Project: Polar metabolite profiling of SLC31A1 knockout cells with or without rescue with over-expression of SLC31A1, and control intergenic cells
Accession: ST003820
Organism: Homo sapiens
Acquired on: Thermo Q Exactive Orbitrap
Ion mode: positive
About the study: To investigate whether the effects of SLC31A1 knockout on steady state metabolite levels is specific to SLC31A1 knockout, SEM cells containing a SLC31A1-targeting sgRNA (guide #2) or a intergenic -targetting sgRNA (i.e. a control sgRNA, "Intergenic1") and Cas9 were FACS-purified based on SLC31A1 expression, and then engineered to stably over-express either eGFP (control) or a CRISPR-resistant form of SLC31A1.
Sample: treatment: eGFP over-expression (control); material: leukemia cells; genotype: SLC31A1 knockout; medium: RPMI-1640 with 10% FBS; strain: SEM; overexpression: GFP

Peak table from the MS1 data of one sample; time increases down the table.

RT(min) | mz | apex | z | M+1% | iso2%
5.78 | 630.050 | 2.6e5 | - | - | -
5.78 | 813.685 | 2.5e5 | - | - | -
5.78 | 302.052 | 2.3e5 | - | - | -
5.78 | 197.092 | 2.2e5 | - | - | -
5.78 | 774.601 | 2.2e5 | - | - | -
5.78 | 116.107 | 2.1e5 | - | - | -
5.78 | 103.050 | 1.8e5 | - | - | -
5.80 | 73.076 | 2.6e6 | - | - | -
5.80 | 234.077 | 1.7e6 | 1 | 15 | 14
5.80 | 98.071 | 1.7e6 | - | - | -
5.80 | 786.601 | 1.4e6 | 1 | 47 | -
5.80 | 97.076 | 1.2e6 | - | - | -
5.80 | 137.082 | 1.0e6 | - | - | -
5.80 | 151.098 | 7.9e5 | - | - | -
5.80 | 155.093 | 5.6e5 | - | - | -
5.80 | 184.073 | 5.0e5 | - | - | -
5.80 | 175.098 | 4.9e5 | - | - | -
5.80 | 123.066 | 4.7e5 | - | - | -
5.80 | 228.159 | 4.6e5 | - | - | -
5.80 | 179.093 | 4.5e5 | - | - | -
5.80 | 156.077 | 4.4e5 | - | - | -
5.80 | 734.569 | 4.2e5 | - | - | -
5.80 | 852.890 | 4.2e5 | 1 | 29 | 31
5.80 | 102.066 | 4.1e5 | - | - | -
5.80 | 746.570 | 4.0e5 | 1 | 55 | -
5.80 | 311.119 | 4.0e5 | - | - | -
5.80 | 139.098 | 3.7e5 | - | - | -
5.80 | 168.113 | 3.5e5 | - | - | -
5.80 | 138.103 | 3.5e5 | - | - | -
5.80 | 191.093 | 3.1e5 | - | - | -
5.80 | 456.918 | 3.0e5 | - | - | -
5.80 | 205.108 | 2.9e5 | - | - | -
5.80 | 206.103 | 2.6e5 | - | - | -
5.80 | 85.076 | 2.5e5 | - | - | -
5.80 | 450.934 | 2.1e5 | - | - | -
5.80 | 806.570 | 2.0e5 | - | - | -
5.80 | 144.077 | 2.0e5 | - | - | -
5.80 | 205.120 | 1.8e5 | - | - | -
5.80 | 152.071 | 1.8e5 | - | - | -
5.80 | 263.124 | 1.7e5 | - | - | -
5.80 | 275.124 | 1.7e5 | - | - | -
5.83 | 112.051 | 1.8e6 | - | - | -
5.83 | 732.554 | 8.2e5 | - | - | -
5.83 | 758.570 | 5.5e5 | - | - | -
5.83 | 163.079 | 2.4e5 | - | - | -
5.83 | 132.065 | 2.3e5 | - | - | -
5.83 | 284.099 | 2.1e5 | - | - | -
5.83 | 240.098 | 1.7e5 | - | - | -
5.83 | 193.155 | 1.7e5 | - | - | -
5.86 | 127.061 | 6.1e5 | - | - | -
5.86 | 762.595 | 5.4e5 | - | - | -
5.86 | 200.103 | 5.2e5 | - | - | -
5.86 | 118.051 | 4.3e5 | - | - | -
5.88 | 704.578 | 2.9e5 | - | - | -
5.91 | 106.086 | 7.9e5 | - | - | -
5.91 | 123.040 | 4.1e5 | - | - | -
5.91 | 300.120 | 2.3e5 | - | - | -
5.91 | 225.098 | 2.1e5 | - | - | -
5.94 | 118.082 | 2.5e6 | - | - | -
5.94 | 761.589 | 1.4e6 | - | - | -
5.94 | 118.080 | 1.2e6 | - | - | -
5.94 | 130.086 | 8.0e5 | - | - | -
5.94 | 158.045 | 5.2e5 | - | - | -
5.94 | 86.099 | 4.2e5 | - | - | -
5.94 | 214.180 | 4.1e5 | - | - | -
5.94 | 733.558 | 3.9e5 | - | - | -
5.94 | 74.087 | 2.4e5 | - | - | -
5.94 | 663.454 | 2.3e5 | - | - | -
5.94 | 140.034 | 2.3e5 | - | - | -
5.94 | 132.085 | 2.1e5 | - | - | -
5.94 | 145.049 | 2.1e5 | - | - | -
5.94 | 311.135 | 1.9e5 | - | - | -
5.96 | 162.076 | 2.5e6 | - | - | -
5.96 | 788.617 | 2.1e6 | 1 | 53 | 17
5.96 | 118.052 | 9.2e5 | - | - | -
5.96 | 127.073 | 7.8e5 | - | - | -
5.96 | 118.079 | 6.6e5 | - | - | -
5.96 | 132.061 | 4.3e5 | - | - | -
5.96 | 112.039 | 4.2e5 | - | - | -
5.96 | 810.601 | 4.0e5 | - | - | -
5.96 | 804.943 | 4.0e5 | - | - | -
5.96 | 164.067 | 3.1e5 | - | - | -
5.96 | 132.093 | 2.9e5 | - | - | -
5.96 | 759.573 | 2.9e5 | - | - | -
5.96 | 174.033 | 2.9e5 | - | - | -
5.96 | 279.159 | 2.1e5 | - | - | -
5.99 | 130.159 | 2.0e6 | - | - | -
5.99 | 119.083 | 1.7e6 | - | - | -
5.99 | 235.165 | 1.4e6 | - | - | -
5.99 | 436.143 | 1.1e6 | 1 | 19 | -
5.99 | 168.090 | 5.9e5 | - | - | -
5.99 | 370.234 | 5.2e5 | - | - | -
5.99 | 136.097 | 3.9e5 | - | - | -
5.99 | 138.122 | 3.5e5 | - | - | -
5.99 | 87.093 | 2.7e5 | - | - | -
5.99 | 400.245 | 2.3e5 | - | - | -
5.99 | 768.554 | 2.0e5 | - | - | -
5.99 | 377.251 | 2.0e5 | - | - | -
5.99 | 196.072 | 1.9e5 | - | - | -
5.99 | 156.991 | 1.9e5 | - | - | -
5.99 | 834.601 | 1.8e5 | - | - | -
5.99 | 232.075 | 1.7e5 | - | - | -
6.02 | 217.082 | 1.8e6 | - | - | -
6.02 | 118.101 | 5.3e5 | - | - | -
6.02 | 118.072 | 4.5e5 | - | - | -
6.02 | 809.588 | 2.1e5 | - | - | -
6.02 | 247.201 | 1.9e5 | - | - | -
6.02 | 118.104 | 1.9e5 | - | - | -
6.02 | 174.149 | 1.7e5 | - | - | -
6.04 | 118.090 | 2.5e6 | - | - | -
6.04 | 118.120 | 9.8e5 | - | - | -
6.04 | 195.088 | 5.1e5 | - | - | -
6.04 | 132.142 | 4.3e5 | - | - | -
6.04 | 139.124 | 4.1e5 | - | - | -
6.04 | 118.097 | 3.8e5 | - | - | -
6.04 | 782.569 | 3.5e5 | 1 | 47 | -
6.04 | 811.605 | 3.2e5 | - | - | -
6.04 | 784.585 | 3.1e5 | - | - | -
6.04 | 132.118 | 2.6e5 | - | - | -
6.04 | 706.539 | 2.6e5 | - | - | -
6.04 | 393.286 | 2.2e5 | - | - | -
6.04 | 832.585 | 2.0e5 | - | - | -
6.04 | 82.065 | 1.9e5 | - | - | -
6.07 | 102.128 | 9.9e5 | - | - | -
6.07 | 118.093 | 5.8e5 | - | - | -
6.07 | 132.108 | 5.5e5 | - | - | -
6.07 | 118.077 | 5.0e5 | - | - | -
6.07 | 125.107 | 2.4e5 | - | - | -
6.07 | 735.573 | 2.0e5 | - | - | -
6.07 | 84.081 | 1.9e5 | - | - | -
6.09 | 118.121 | 9.0e5 | - | - | -
6.09 | 118.053 | 5.1e5 | - | - | -
6.09 | 80.049 | 3.4e5 | - | - | -
6.09 | 157.097 | 2.1e5 | - | - | -
6.12 | 97.076 | 1.7e6 | - | - | -
6.12 | 137.082 | 1.5e6 | - | - | -
6.12 | 101.071 | 1.3e6 | - | - | -
6.12 | 110.071 | 8.8e5 | - | - | -
6.12 | 122.071 | 8.4e5 | - | - | -
6.12 | 125.082 | 7.7e5 | - | - | -
6.12 | 151.098 | 7.1e5 | - | - | -
6.12 | 123.066 | 6.2e5 | - | - | -
6.12 | 207.124 | 5.9e5 | - | - | -
6.12 | 163.098 | 5.5e5 | - | - | -
6.12 | 155.093 | 5.5e5 | - | - | -
6.12 | 179.093 | 5.5e5 | - | - | -
6.12 | 138.066 | 5.3e5 | - | - | -
6.12 | 149.082 | 5.0e5 | - | - | -
6.12 | 193.108 | 4.8e5 | - | - | -
6.12 | 169.108 | 4.5e5 | - | - | -
6.12 | 115.087 | 4.3e5 | - | - | -
6.12 | 87.092 | 4.3e5 | - | - | -
6.12 | 175.098 | 4.1e5 | - | - | -
6.12 | 114.066 | 4.0e5 | - | - | -
6.12 | 178.108 | 3.9e5 | - | - | -
6.12 | 140.068 | 3.6e5 | - | - | -
6.12 | 150.103 | 3.5e5 | - | - | -
6.12 | 234.134 | 3.3e5 | - | - | -
6.12 | 168.113 | 2.9e5 | - | - | -
6.12 | 205.108 | 2.7e5 | - | - | -
6.12 | 85.076 | 2.3e5 | - | - | -
6.12 | 126.091 | 2.0e5 | - | - | -
6.12 | 176.139 | 1.9e5 | - | - | -
6.12 | 424.946 | 1.8e5 | - | - | -
6.12 | 131.162 | 1.8e5 | - | - | -
6.12 | 469.030 | 1.7e5 | - | - | -
6.15 | 118.092 | 2.2e6 | - | - | -
6.15 | 119.083 | 1.1e6 | - | - | -
6.15 | 118.094 | 4.4e5 | - | - | -
6.15 | 218.066 | 4.0e5 | - | - | -
6.15 | 248.149 | 3.2e5 | - | - | -
6.15 | 255.060 | 2.9e5 | - | - | -
6.15 | 812.615 | 2.1e5 | - | - | -
6.15 | 240.090 | 2.0e5 | - | - | -
6.15 | 117.102 | 1.8e5 | - | - | -
6.17 | 136.062 | 2.3e6 | - | - | -
6.17 | 90.066 | 1.6e6 | - | - | -
6.17 | 408.972 | 6.2e5 | - | - | -
6.17 | 150.065 | 4.2e5 | - | - | -
6.17 | 132.110 | 4.1e5 | - | - | -
6.17 | 154.072 | 2.3e5 | - | - | -
6.20 | 228.196 | 2.3e6 | 1 | 16 | -
6.20 | 239.139 | 2.1e6 | 1 | 16 | -
6.20 | 352.321 | 5.0e5 | 1 | 30 | -
6.20 | 109.101 | 3.3e5 | - | - | -
6.20 | 193.134 | 2.9e5 | - | - | -
6.20 | 313.176 | 2.3e5 | - | - | -
6.20 | 150.051 | 2.0e5 | - | - | -
6.20 | 173.137 | 1.9e5 | - | - | -
6.20 | 201.135 | 1.7e5 | - | - | -
6.23 | 239.086 | 2.3e6 | - | - | -
6.23 | 217.104 | 1.3e6 | - | - | -
6.23 | 159.069 | 5.8e5 | - | - | -
6.23 | 151.056 | 2.8e5 | - | - | -
6.23 | 336.326 | 1.9e5 | - | - | -
6.23 | 531.054 | 1.7e5 | - | - | -
6.23 | 186.149 | 1.7e5 | - | - | -
6.25 | 164.092 | 1.8e6 | - | - | -
6.25 | 166.107 | 3.8e5 | - | - | -
6.28 | 123.055 | 2.1e6 | - | - | -
6.28 | 157.072 | 6.4e5 | - | - | -
6.28 | 354.337 | 3.4e5 | - | - | -
6.28 | 563.027 | 3.0e5 | - | - | -
6.28 | 112.063 | 2.5e5 | - | - | -
6.28 | 218.085 | 1.9e5 | - | - | -
6.28 | 188.128 | 1.9e5 | - | - | -
6.28 | 254.175 | 1.8e5 | - | - | -
6.31 | 145.072 | 2.4e6 | - | - | -
6.31 | 159.071 | 8.3e5 | - | - | -
6.31 | 183.076 | 8.0e5 | - | - | -
6.31 | 137.045 | 6.9e5 | - | - | -
6.31 | 102.066 | 5.3e5 | - | - | -
6.31 | 144.081 | 5.3e5 | - | - | -
6.31 | 178.123 | 4.1e5 | - | - | -
6.31 | 260.124 | 2.5e5 | - | - | -
6.31 | 243.207 | 1.8e5 | - | - | -
6.31 | 130.065 | 1.8e5 | - | - | -
6.33 | 118.123 | 2.3e6 | 1 | 8 | -
6.33 | 107.065 | 4.5e5 | - | - | -
6.33 | 150.053 | 3.4e5 | - | - | -
6.33 | 150.052 | 3.2e5 | - | - | -
6.33 | 73.040 | 2.8e5 | - | - | -
6.33 | 138.054 | 2.6e5 | - | - | -
6.33 | 158.076 | 2.3e5 | - | - | -
6.33 | 201.039 | 2.1e5 | - | - | -
6.33 | 170.060 | 1.8e5 | - | - | -
6.36 | 185.065 | 2.5e6 | - | - | -
6.36 | 146.060 | 9.1e5 | - | - | -
6.36 | 282.120 | 8.2e5 | - | - | -
6.36 | 151.058 | 3.7e5 | - | - | -
6.36 | 155.075 | 3.4e5 | - | - | -
6.36 | 257.094 | 1.7e5 | - | - | -
6.39 | 158.068 | 2.1e6 | - | - | -
6.39 | 155.069 | 2.0e6 | - | - | -
6.39 | 184.108 | 9.0e5 | - | - | -
6.39 | 118.065 | 6.1e5 | - | - | -
6.39 | 140.044 | 6.1e5 | - | - | -
6.39 | 159.091 | 5.9e5 | - | - | -
6.39 | 311.119 | 5.8e5 | - | - | -
6.39 | 218.175 | 4.6e5 | - | - | -
6.39 | 155.045 | 4.0e5 | - | - | -
6.39 | 116.045 | 3.9e5 | - | - | -
6.39 | 173.056 | 3.6e5 | - | - | -
6.39 | 132.081 | 3.3e5 | - | - | -
6.39 | 163.082 | 2.3e5 | - | - | -
6.39 | 157.079 | 1.9e5 | - | - | -
6.41 | 172.072 | 2.1e6 | 1 | 9 | -
6.41 | 154.061 | 7.5e5 | - | - | -
6.41 | 203.081 | 4.6e5 | - | - | -
6.41 | 156.066 | 3.9e5 | - | - | -
6.41 | 244.191 | 3.9e5 | - | - | -
6.41 | 167.081 | 3.4e5 | - | - | -
6.41 | 138.076 | 3.0e5 | - | - | -
6.41 | 87.026 | 2.2e5 | - | - | -
6.41 | 211.169 | 1.8e5 | - | - | -
6.44 | 196.108 | 5.5e5 | - | - | -
6.44 | 174.033 | 4.1e5 | - | - | -
6.44 | 237.196 | 3.2e5 | - | - | -
6.44 | 128.107 | 2.9e5 | - | - | -
6.44 | 269.099 | 2.3e5 | - | - | -
6.47 | 74.096 | 2.2e6 | - | - | -
6.47 | 131.082 | 1.8e6 | - | - | -
6.47 | 142.097 | 1.5e6 | - | - | -
6.47 | 214.119 | 7.0e5 | - | - | -
6.47 | 90.058 | 3.2e5 | - | - | -
6.47 | 328.187 | 2.5e5 | - | - | -
6.47 | 254.102 | 1.9e5 | - | - | -
6.49 | 228.098 | 9.6e5 | - | - | -
6.49 | 170.118 | 7.3e5 | - | - | -
6.49 | 141.059 | 4.1e5 | - | - | -
6.49 | 155.107 | 3.7e5 | - | - | -
6.49 | 200.165 | 2.5e5 | - | - | -
6.49 | 215.075 | 1.9e5 | - | - | -
6.52 | 226.180 | 7.1e5 | - | - | -
6.52 | 218.103 | 5.3e5 | - | - | -
6.52 | 139.050 | 4.1e5 | - | - | -
6.52 | 222.097 | 4.0e5 | - | - | -
6.52 | 200.067 | 2.3e5 | - | - | -
6.55 | 182.092 | 2.2e6 | 1 | 10 | -
6.55 | 150.112 | 9.8e5 | - | - | -
6.55 | 159.070 | 9.1e5 | - | - | -
6.55 | 141.061 | 4.1e5 | - | - | -
6.55 | 289.120 | 3.7e5 | - | - | -
6.55 | 230.102 | 2.9e5 | - | - | -
6.55 | 91.052 | 2.4e5 | - | - | -
6.57 | 160.074 | 8.6e5 | - | - | -
6.57 | 119.082 | 7.6e5 | - | - | -
6.57 | 159.082 | 6.1e5 | - | - | -
6.57 | 263.050 | 5.8e5 | - | - | -
6.57 | 167.048 | 2.7e5 | - | - | -
6.57 | 159.023 | 2.3e5 | - | - | -
6.57 | 262.054 | 1.8e5 | - | - | -
6.57 | 159.087 | 1.8e5 | - | - | -
6.60 | 159.083 | 8.4e5 | - | - | -
6.60 | 141.072 | 6.6e5 | - | - | -
6.60 | 142.063 | 6.4e5 | - | - | -
6.60 | 141.071 | 6.0e5 | - | - | -
6.62 | 73.076 | 1.8e6 | - | - | -
6.62 | 113.107 | 1.7e6 | 1 | 8 | -
6.62 | 95.060 | 1.2e6 | - | - | -
6.62 | 440.944 | 1.1e6 | - | - | -
6.62 | 186.160 | 8.0e5 | - | - | -
6.62 | 164.082 | 6.3e5 | - | - | -
6.62 | 151.098 | 6.1e5 | - | - | -
6.62 | 89.071 | 1.8e5 | - | - | -
6.65 | 195.088 | 6.1e5 | - | - | -
6.65 | 237.054 | 4.3e5 | - | - | -
6.65 | 204.134 | 3.7e5 | - | - | -
6.65 | 185.073 | 3.2e5 | - | - | -
6.68 | 182.067 | 5.3e5 | - | - | -
6.68 | 102.091 | 3.5e5 | - | - | -
6.70 | 90.058 | 2.2e5 | - | - | -
6.73 | 185.092 | 2.3e6 | 1 | 9 | -
6.73 | 137.082 | 2.1e6 | - | - | -
6.73 | 73.076 | 1.8e6 | - | - | -
6.73 | 140.082 | 1.6e6 | - | - | -
6.73 | 151.098 | 1.4e6 | - | - | -
6.73 | 113.071 | 1.3e6 | - | - | -
6.73 | 166.097 | 1.2e6 | 1 | 11 | -
6.73 | 136.087 | 1.2e6 | - | - | -
6.73 | 204.123 | 1.2e6 | - | - | -
6.73 | 163.098 | 1.1e6 | - | - | -
6.73 | 123.067 | 1.0e6 | - | - | -
6.73 | 138.066 | 1.0e6 | - | - | -
6.73 | 179.093 | 9.5e5 | - | - | -
6.73 | 97.076 | 8.8e5 | - | - | -
6.73 | 175.098 | 8.4e5 | - | - | -
6.73 | 139.098 | 8.3e5 | - | - | -
6.73 | 193.109 | 8.1e5 | - | - | -
6.73 | 165.114 | 7.9e5 | - | - | -
6.73 | 169.108 | 7.7e5 | - | - | -
6.73 | 194.104 | 7.4e5 | - | - | -
6.73 | 126.066 | 7.4e5 | - | - | -
6.73 | 202.109 | 7.2e5 | - | - | -
6.73 | 149.082 | 7.1e5 | - | - | -
6.73 | 126.103 | 7.0e5 | - | - | -
6.73 | 178.109 | 7.0e5 | - | - | -
6.73 | 178.098 | 6.4e5 | - | - | -
6.73 | 167.093 | 6.3e5 | - | - | -
6.73 | 181.108 | 6.3e5 | - | - | -
6.73 | 127.087 | 6.0e5 | - | - | -
6.73 | 168.113 | 5.3e5 | - | - | -
6.73 | 232.119 | 5.1e5 | - | - | -
6.73 | 309.065 | 5.1e5 | - | - | -
6.73 | 188.093 | 5.0e5 | - | - | -
6.73 | 148.087 | 4.9e5 | - | - | -
6.73 | 837.920 | 4.7e5 | - | - | -
6.73 | 191.093 | 4.3e5 | - | - | -
6.73 | 165.077 | 4.2e5 | - | - | -
6.73 | 234.134 | 4.2e5 | - | - | -
6.73 | 197.103 | 4.2e5 | - | - | -
6.73 | 245.114 | 4.1e5 | - | - | -
6.73 | 247.129 | 4.1e5 | - | - | -
6.73 | 295.050 | 3.8e5 | - | - | -
6.73 | 209.103 | 3.5e5 | - | - | -
6.73 | 150.066 | 3.4e5 | - | - | -
6.73 | 139.087 | 3.1e5 | - | - | -
6.73 | 195.124 | 3.1e5 | - | - | -
6.73 | 211.119 | 3.0e5 | - | - | -
6.73 | 134.071 | 2.8e5 | - | - | -
6.73 | 221.114 | 2.7e5 | - | - | -
6.73 | 225.135 | 2.6e5 | - | - | -
6.73 | 141.077 | 2.5e5 | - | - | -
6.73 | 101.107 | 2.4e5 | - | - | -
6.73 | 858.898 | 2.4e5 | - | - | -
6.73 | 459.976 | 2.3e5 | - | - | -
6.73 | 275.124 | 2.0e5 | - | - | -
6.73 | 241.129 | 2.0e5 | - | - | -
6.73 | 151.087 | 2.0e5 | - | - | -
6.76 | 158.154 | 1.6e6 | 1 | 10 | -
6.78 | 243.060 | 2.9e5 | - | - | -
6.78 | 175.090 | 2.0e5 | - | - | -
6.81 | 152.057 | 1.4e6 | - | - | -
6.81 | 205.104 | 8.9e5 | - | - | -
6.81 | 133.072 | 4.5e5 | - | - | -
6.81 | 166.123 | 2.9e5 | - | - | -
6.81 | 153.102 | 2.7e5 | - | - | -
6.81 | 154.044 | 1.9e5 | - | - | -
6.81 | 124.024 | 1.8e5 | - | - | -
6.84 | 134.081 | 7.9e5 | - | - | -
6.84 | 145.072 | 6.1e5 | - | - | -
6.84 | 181.028 | 4.9e5 | - | - | -
6.84 | 162.095 | 3.7e5 | - | - | -
6.84 | 174.039 | 2.3e5 | - | - | -
6.84 | 441.947 | 2.0e5 | - | - | -
6.86 | 168.077 | 6.4e5 | - | - | -
6.86 | 229.155 | 6.0e5 | - | - | -
6.86 | 257.097 | 6.0e5 | - | - | -
6.86 | 335.106 | 5.9e5 | - | - | -
6.86 | 177.088 | 4.0e5 | - | - | -
6.86 | 206.077 | 4.0e5 | - | - | -
6.86 | 132.095 | 3.2e5 | - | - | -
6.86 | 284.197 | 3.0e5 | - | - | -
6.86 | 286.661 | 2.7e5 | - | - | -
6.86 | 147.168 | 2.4e5 | - | - | -
6.86 | 200.997 | 2.0e5 | - | - | -
6.89 | 198.087 | 1.5e6 | - | - | -
6.89 | 601.335 | 5.7e5 | 1 | 44 | -
6.89 | 199.001 | 5.6e5 | - | - | -
6.89 | 117.066 | 3.6e5 | - | - | -
